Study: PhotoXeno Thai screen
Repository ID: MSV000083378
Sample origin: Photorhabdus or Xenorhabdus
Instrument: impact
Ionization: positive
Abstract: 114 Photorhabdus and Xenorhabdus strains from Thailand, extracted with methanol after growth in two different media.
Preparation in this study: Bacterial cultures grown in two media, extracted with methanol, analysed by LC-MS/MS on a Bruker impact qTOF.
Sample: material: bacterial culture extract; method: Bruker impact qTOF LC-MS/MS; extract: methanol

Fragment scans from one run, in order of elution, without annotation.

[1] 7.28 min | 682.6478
strong (>30%): 124.0797 133.0853 146.0929 155.0986 177.1120 221.1385
medium (5-30%): 102.0663 144.0764 199.1250 232.1286

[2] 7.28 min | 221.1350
strong (>30%): 134.9548 191.0857
medium (5-30%): 95.0853 128.9331 135.9568 152.0592 165.9433 190.0771 192.0913 203.1452

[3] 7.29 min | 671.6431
strong (>30%): 102.0663 124.0796 133.0851 177.1115 348.2213
medium (5-30%): 146.0931 155.0986 166.0895 199.1257 221.1379

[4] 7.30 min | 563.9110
strong (>30%): 102.0662 124.0796 133.0852 146.0932 155.0984 177.1121 221.1381
medium (5-30%): 168.1072 199.1250 243.1516

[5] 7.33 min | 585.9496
strong (>30%): 102.0663 124.0798 133.0853 146.0932 155.0986 177.1122 221.1382
medium (5-30%): 168.1066 199.1250 265.1642

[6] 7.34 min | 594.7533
strong (>30%): 102.0664 124.0798 133.0851 146.0932 155.0984 177.1120 221.1384
medium (5-30%): 168.1069 199.1253 243.1514

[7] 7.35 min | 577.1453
strong (>30%): 102.0664 124.0796 133.0854 146.0936 155.0985 157.0645 177.1124 221.1383
medium (5-30%): 168.1063 199.1256

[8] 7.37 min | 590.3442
strong (>30%): 102.0662 124.0799 133.0854 146.0930 155.0982 177.1122 221.1385
medium (5-30%): 168.1064 199.1251 243.1509

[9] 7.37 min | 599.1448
strong (>30%): 102.0664 124.0798 133.0854 146.0930 155.0986 177.1117 221.1382
medium (5-30%): 168.1067 199.1248 265.1648

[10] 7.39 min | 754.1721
strong (>30%): 157.0644 402.0552 420.0647 576.1219 577.1252
medium (5-30%): 133.0854 177.1122 230.0030 403.0606 421.0699

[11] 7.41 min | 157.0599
strong (>30%): 128.0613
medium (5-30%): 102.0453 127.0533 129.0674 155.0599
weak (<5%): 115.0535 126.0456 129.0436 130.0722 145.0639

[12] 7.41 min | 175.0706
strong (>30%): 128.0612 129.0682
medium (5-30%): 115.0533 117.0689 127.0534 155.0598 157.0645
weak (<5%): 102.0453 107.0479 130.0719

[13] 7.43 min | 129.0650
strong (>30%): 102.0448 127.0521
medium (5-30%): 103.0528 105.0436 115.0524 126.0464 129.0671
weak (<5%): 99.0214 101.0392 116.0587

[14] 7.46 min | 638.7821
strong (>30%): 102.0664 124.0797 133.0854 146.0932 177.1121 221.1384
medium (5-30%): 144.0758 155.0988 168.1071 199.1252

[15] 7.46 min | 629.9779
strong (>30%): 102.0664 124.0800 133.0852 155.0981 177.1121
medium (5-30%): 144.0765 146.0936 168.1068 199.1251 221.1378

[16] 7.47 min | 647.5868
strong (>30%): 102.0663 124.0800 133.0851 146.0932 177.1121 221.1385
medium (5-30%): 144.0765 155.0983 166.0898 199.1251

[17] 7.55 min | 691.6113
strong (>30%): 102.0664 124.0799 133.0852 146.0934 177.1124 221.1384
medium (5-30%): 144.0758 166.0897 168.1060 188.1036

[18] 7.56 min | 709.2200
strong (>30%): 124.0797 133.0852 155.0982 177.1122 221.1385
medium (5-30%): 102.0664 144.0766 146.0937 166.0904 199.1250

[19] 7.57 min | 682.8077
strong (>30%): 102.0664 124.0798 133.0852 146.0925 177.1123 221.1389 405.2962
medium (5-30%): 144.0769 155.0976 406.2988

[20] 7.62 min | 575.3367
strong (>30%): 299.1649
medium (5-30%): 102.0663 124.0799 133.0851 144.0759 146.0930 177.1119 300.1679
weak (<5%): 166.0897 301.1630

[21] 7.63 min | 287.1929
strong (>30%): 133.0587 172.1680 211.1444 243.0486
medium (5-30%): 95.0844 103.0526 155.1429 183.0789 185.9874 226.2521

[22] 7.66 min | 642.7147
strong (>30%): 102.0663 124.0802 133.0853 146.0931 155.0982 177.1120
medium (5-30%): 144.0763 168.1069 199.1252 221.1381

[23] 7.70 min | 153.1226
strong (>30%): 103.0525 107.0842 128.0616
medium (5-30%): 95.0837 97.0621 105.0687 109.0994 127.0536 129.0686 135.1157

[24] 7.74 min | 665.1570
strong (>30%): 102.0662 124.0798 133.0852 144.0761 177.1122
medium (5-30%): 146.0925 155.0976 166.0902 188.1031 351.0846

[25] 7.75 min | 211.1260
strong (>30%): 98.0588 114.0897 138.1249 154.0745 183.1493
medium (5-30%): 103.0534 123.0046 139.1296 140.1397 155.0607

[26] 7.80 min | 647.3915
strong (>30%): 102.0664 124.0798 133.0853 177.1120
medium (5-30%): 144.0761 146.0929 155.0988 166.0898 168.1078 188.1030

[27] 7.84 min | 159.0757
strong (>30%): 115.0534 116.0605 128.0609 144.0567
medium (5-30%): 103.0528 105.0687 117.0678 129.0680 131.0843 141.0687

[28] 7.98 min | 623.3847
strong (>30%): 102.0662 124.0798 133.0853 623.3879
medium (5-30%): 117.0903 144.0765 146.0932 155.0982 166.0898 177.1124

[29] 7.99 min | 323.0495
strong (>30%): 135.0909
medium (5-30%): 106.0639 118.0649 136.0938 152.9460 185.1648 203.1544 248.1763 276.1702
weak (<5%): 189.1383

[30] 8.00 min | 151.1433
strong (>30%): 103.0535 131.0471
medium (5-30%): 95.0480 95.0851 97.0749 104.0557 105.0444 112.9536 122.0425 128.9719
